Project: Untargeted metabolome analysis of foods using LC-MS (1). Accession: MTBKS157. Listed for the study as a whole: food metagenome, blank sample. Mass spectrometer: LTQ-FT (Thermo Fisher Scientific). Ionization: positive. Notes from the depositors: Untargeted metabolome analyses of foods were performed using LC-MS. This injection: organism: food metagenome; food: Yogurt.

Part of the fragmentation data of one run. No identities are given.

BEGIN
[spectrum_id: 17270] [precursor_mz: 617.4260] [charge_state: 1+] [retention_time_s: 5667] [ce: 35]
176.8780   0.222
191.1603   0.165
217.0902   0.172
235.1662   0.217
255.0290   0.143
291.2158   0.917
299.2887   0.164
301.0723   0.270
309.2971   0.233
317.1197   0.401
335.2414   0.855
367.3817   0.216
387.3477   0.263
422.6671   0.146
424.7451   0.150
425.3958   0.190
441.4324   0.486
447.3140   0.164
489.3482   0.258
491.1854   0.610
524.8444   0.251
529.3222   0.442
559.4343   0.284
568.6254   0.146
571.0556   0.522
573.4512   1.000
599.1480   0.562
600.3080   0.252
END

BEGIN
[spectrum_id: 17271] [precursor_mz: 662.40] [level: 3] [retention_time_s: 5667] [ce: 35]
221.0268   0.211
238.2653   0.133
247.2206   0.366
253.0013   0.222
274.3297   0.073
290.4501   0.349
291.1708   0.222
292.4441   0.259
319.3366   1.000
335.2385   0.188
335.9995   0.438
353.0852   0.368
380.1740   0.177
406.4579   0.291
618.1094   0.549
643.8281   0.330
END

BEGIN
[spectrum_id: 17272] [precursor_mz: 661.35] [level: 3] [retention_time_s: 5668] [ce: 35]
191.1908   0.153
220.7144   0.294
253.2403   0.314
255.1867   0.321
278.9959   0.996
289.4788   0.153
291.1101   0.634
307.1215   0.196
308.9794   0.430
317.1836   0.481
323.3217   0.121
333.2773   0.204
335.2574   0.425
361.1907   0.162
529.6560   0.751
535.3101   0.282
573.3742   0.592
617.0106   0.643
643.2955   1.000
END

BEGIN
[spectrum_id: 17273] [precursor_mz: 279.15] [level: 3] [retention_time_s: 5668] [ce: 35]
95.0228   0.068
96.8762   0.116
98.9035   0.027
107.0239   0.106
109.0380   0.164
113.1707   0.037
118.9757   0.051
121.2385   0.026
125.2228   0.101
131.2500   0.132
135.2095   0.104
136.9555   0.072
147.0609   0.058
151.2406   0.049
153.0565   0.048
169.0919   0.102
181.3332   0.090
182.8969   0.384
195.2544   0.027
203.1750   0.464
217.3778   0.065
219.0047   0.048
221.1461   1.000
234.9566   0.073
237.1705   0.326
243.3179   0.287
261.0789   0.705
270.2943   0.071
END

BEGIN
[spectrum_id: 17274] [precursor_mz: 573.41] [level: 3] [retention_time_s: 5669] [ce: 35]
163.0666   0.023
176.9700   0.043
193.1695   0.045
208.9529   0.025
221.3160   0.038
235.1880   0.206
247.1850   0.334
255.3772   0.027
271.2269   0.038
273.4213   0.211
279.2094   0.054
289.5751   0.026
291.3222   1.000
304.9859   0.157
317.2676   0.187
323.3151   0.062
335.2399   0.204
341.5308   0.137
343.3184   0.047
353.4453   0.034
359.1422   0.148
379.0635   0.106
380.4073   0.036
402.9532   0.152
447.3248   0.176
485.0686   0.334
529.4718   0.186
555.2728   0.195
END

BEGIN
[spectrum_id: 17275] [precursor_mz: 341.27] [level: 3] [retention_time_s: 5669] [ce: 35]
109.1387   0.280
132.8722   0.116
134.9758   0.183
149.0828   0.338
158.9977   0.144
173.1039   0.153
175.0142   0.124
177.3286   0.038
185.2302   0.245
187.1421   0.079
233.0548   1.000
247.3610   0.309
251.2496   0.361
323.3173   0.241
END

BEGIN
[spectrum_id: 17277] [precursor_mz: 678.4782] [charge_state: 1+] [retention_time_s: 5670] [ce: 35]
220.8352   0.018
255.1005   0.013
265.0958   0.017
279.0056   0.012
291.1936   0.086
292.3008   0.020
299.1980   0.010
309.1808   0.012
323.1037   0.012
335.1098   0.028
336.1742   0.018
353.0524   0.018
397.2055   0.013
423.5023   0.010
529.2947   0.013
530.4886   0.012
535.3847   0.042
536.3210   0.014
573.4921   0.020
574.2599   0.026
617.3711   0.036
618.3112   0.023
661.3282   1.000
662.3112   0.540
END

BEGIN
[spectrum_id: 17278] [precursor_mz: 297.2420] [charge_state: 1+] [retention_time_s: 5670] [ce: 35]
137.1755   0.011
138.9361   0.021
152.9587   0.013
197.1489   0.063
198.9866   0.011
211.1216   0.024
221.2179   0.031
239.1167   0.121
261.0903   0.014
279.2411   1.000
END

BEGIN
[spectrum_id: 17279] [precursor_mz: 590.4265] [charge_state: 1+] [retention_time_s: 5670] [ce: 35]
255.1709   0.011
265.1642   0.012
291.3520   0.062
317.2325   0.011
335.1497   0.028
447.1912   0.036
467.1292   0.010
485.3049   0.016
529.4236   0.016
573.3519   1.000
END

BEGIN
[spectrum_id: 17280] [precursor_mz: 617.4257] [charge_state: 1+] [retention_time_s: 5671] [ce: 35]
175.1102   0.081
209.1429   0.110
221.1997   0.350
235.0963   0.170
247.0743   0.267
253.2016   0.095
255.1420   0.133
279.0295   0.160
291.2448   1.000
299.1874   0.367
315.2057   0.080
317.2625   0.173
335.0951   0.651
339.2935   0.102
359.3377   0.140
372.3611   0.071
485.2202   0.264
490.9670   0.143
491.5888   0.219
505.0828   0.082
511.3096   0.120
529.2679   0.383
550.3708   0.114
567.3611   0.110
571.1377   0.081
573.3102   0.668
575.9571   0.083
599.2442   0.300
END

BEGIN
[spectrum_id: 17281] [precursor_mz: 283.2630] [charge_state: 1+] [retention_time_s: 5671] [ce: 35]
92.9450   0.018
97.0551   0.017
100.9413   0.023
120.8622   0.038
122.8836   0.041
127.0766   0.013
129.0855   0.038
138.9807   0.026
143.0771   0.040
149.1347   0.070
150.8667   0.031
155.0070   0.030
157.0740   0.040
163.1710   0.023
165.0856   0.072
169.1969   0.013
177.1891   0.022
181.1539   0.021
185.0968   0.048
193.9602   0.017
195.0883   0.016
199.0980   0.104
205.0822   0.025
212.8529   0.025
224.9913   0.079
226.9318   0.040
239.1848   0.092
265.2616   1.000
END

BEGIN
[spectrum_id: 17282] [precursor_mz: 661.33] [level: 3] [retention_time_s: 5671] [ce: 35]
220.8807   0.536
247.5195   0.161
250.6352   0.119
265.1676   0.158
279.2712   0.958
291.1815   1.000
335.4380   0.764
343.2220   0.111
366.9752   0.090
381.1255   0.253
425.1520   0.536
453.4037   0.193
510.5777   0.203
523.2829   0.459
535.3055   0.422
573.2241   0.284
599.9729   0.158
617.4053   0.938
643.5422   0.594
END
